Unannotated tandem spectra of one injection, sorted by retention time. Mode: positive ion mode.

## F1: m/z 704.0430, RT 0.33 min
644.0096 100
645.0137 15
602.0251 7
643.9366 5
622.0069 2

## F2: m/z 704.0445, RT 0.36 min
644.0118 100
645.0145 13
602.0220 9
603.0222 4
685.9777 4
582.0137 3

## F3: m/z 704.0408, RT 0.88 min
644.0111 100
645.0132 17
602.0228 11
622.0363 3
685.9746 3
84.0831 2

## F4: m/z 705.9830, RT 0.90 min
644.0103 100
705.9810 20
645.0136 11
602.0229 11
646.0184 4
622.0410 3
685.9814 3

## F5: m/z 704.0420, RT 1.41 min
644.0101 100
645.0179 11
602.0253 11
685.9737 3
83.0206 3

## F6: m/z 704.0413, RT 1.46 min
644.0124 100
645.0186 18
602.0220 9

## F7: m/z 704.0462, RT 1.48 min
644.0108 100
645.0122 14
602.0224 10
685.9726 3

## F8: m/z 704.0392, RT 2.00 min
644.0109 100
645.0114 11
602.0189 11

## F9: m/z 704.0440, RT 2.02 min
644.0104 100
645.0154 12
602.0193 8
685.9814 2
646.0257 2

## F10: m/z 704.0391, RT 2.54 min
644.0107 100
645.0117 18
602.0166 13
622.0287 4
582.0148 4

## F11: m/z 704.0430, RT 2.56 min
644.0106 100
645.0163 18
602.0203 10
643.8934 4
685.9770 3

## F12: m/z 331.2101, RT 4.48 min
331.2095 100
329.1963 11

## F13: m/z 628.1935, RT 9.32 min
355.0700 100
223.0638 56
299.0623 45
285.0091 34
356.0710 33
371.1024 24
359.0298 21
225.0436 18
357.0683 17
281.0516 13
73.0480 12
300.0621 12
429.0898 11
372.1025 10
360.0292 10
266.9987 10
224.0640 9
286.0107 8

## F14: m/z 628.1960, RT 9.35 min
355.0704 100
223.0643 60
299.0626 51
285.0100 38
356.0702 33
225.0434 25
371.1019 25
359.0288 22
357.0679 19
281.0512 14
300.0629 14
73.0479 12
266.9982 11
297.0826 11
224.0648 11
286.0111 9
341.0188 9
429.0889 8

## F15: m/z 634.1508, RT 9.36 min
634.1501 100
357.0694 59
358.0665 44
223.0628 39
300.0667 35
301.0594 33
356.0699 33
225.0606 27
355.0726 26
224.0636 25
359.0656 21
287.0072 18
302.0583 18
283.0539 17
285.0119 16
299.0638 16
362.0259 16
288.0076 15

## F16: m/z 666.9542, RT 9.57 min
87.0434 100
663.4492 37
646.4371 23

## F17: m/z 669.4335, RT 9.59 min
669.4327 100
87.0446 18
203.1273 6
200.1241 5
311.3069 4
646.9218 4

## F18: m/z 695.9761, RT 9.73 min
87.0447 100
203.1259 55
261.1687 19

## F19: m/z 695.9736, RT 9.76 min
87.0444 100
203.1284 42
675.9561 31
145.0882 25
417.2492 24
117.0925 23

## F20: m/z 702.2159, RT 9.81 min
355.0705 100
698.9542 65
299.0630 60
223.0649 53
356.0703 51
359.0283 42
429.0898 30
285.0108 27
699.4633 25
698.4532 23
371.1019 22
341.0184 19
357.0690 19
300.0666 18
699.9635 17
225.0443 17
281.0538 17
360.0281 12

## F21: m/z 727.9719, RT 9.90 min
727.9777 100
87.0439 25
203.1275 9
704.4810 5

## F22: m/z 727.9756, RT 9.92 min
727.9767 100
87.0442 23
203.1271 5
145.0869 4

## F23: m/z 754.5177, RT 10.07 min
87.0447 100
203.1295 32
417.2454 19
734.0015 15
200.1222 15
157.1239 15
284.8154 14

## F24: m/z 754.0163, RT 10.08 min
87.0454 100
203.1275 39
117.0919 28
261.1699 22
341.1960 21
319.2085 16
99.0784 15
229.1435 15

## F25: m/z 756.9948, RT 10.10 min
756.9971 100
87.0443 30
203.1279 7
88.0467 6
734.0048 5
733.4877 5
261.1653 4
754.0009 4
145.0858 4
533.3325 4

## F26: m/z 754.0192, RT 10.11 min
87.0448 100
203.1266 36
200.1227 24
291.2164 21
261.1716 19
229.1446 19

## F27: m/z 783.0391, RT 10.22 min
87.0436 100
203.1282 34
165.0921 32
779.5201 16
284.8088 15
417.2431 13
166.0963 13
261.1662 12
229.1416 12
233.1795 12

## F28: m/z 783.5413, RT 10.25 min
87.0443 100
203.1270 37
200.1187 20
233.1760 16
319.2124 16
475.2916 12
165.0952 12
258.1638 11
417.2419 11

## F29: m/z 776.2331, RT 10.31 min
355.0710 100
371.1029 44
359.0302 36
356.0722 31
299.0603 31
223.0646 28
429.0850 23
285.0104 19
360.0303 16
372.1036 15
357.0685 15
430.0945 12
281.0536 12
73.0483 12
300.0636 11
149.0470 10
225.0472 10
224.0630 10

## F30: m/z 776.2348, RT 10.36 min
355.0695 100
299.0612 43
223.0640 36
359.0258 27
357.0667 26
371.0997 22
356.0725 17
73.0486 17
285.0108 17
429.0861 16
341.0155 15
149.0441 12
165.0925 11
300.0603 11
281.0512 11
360.0310 11
372.1016 10
445.1151 10

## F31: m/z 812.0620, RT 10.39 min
87.0455 100
203.1303 95
200.1199 31
145.0879 27

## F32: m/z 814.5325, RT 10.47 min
814.5388 100
87.0458 18
145.0860 7
792.0372 6
81.0326 5
203.1251 4
418.2552 4
805.5170 3

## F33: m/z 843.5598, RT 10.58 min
843.5601 100
87.0441 29
203.1304 10
175.1327 5
145.0846 5
841.0754 4
261.1717 4

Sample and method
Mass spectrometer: maXis
Method: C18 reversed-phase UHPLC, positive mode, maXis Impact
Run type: blank
Data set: SEED - Role of type I and type II natural killer T (NKT) cells in NASH (Non-alcoholic steatohepatitis)
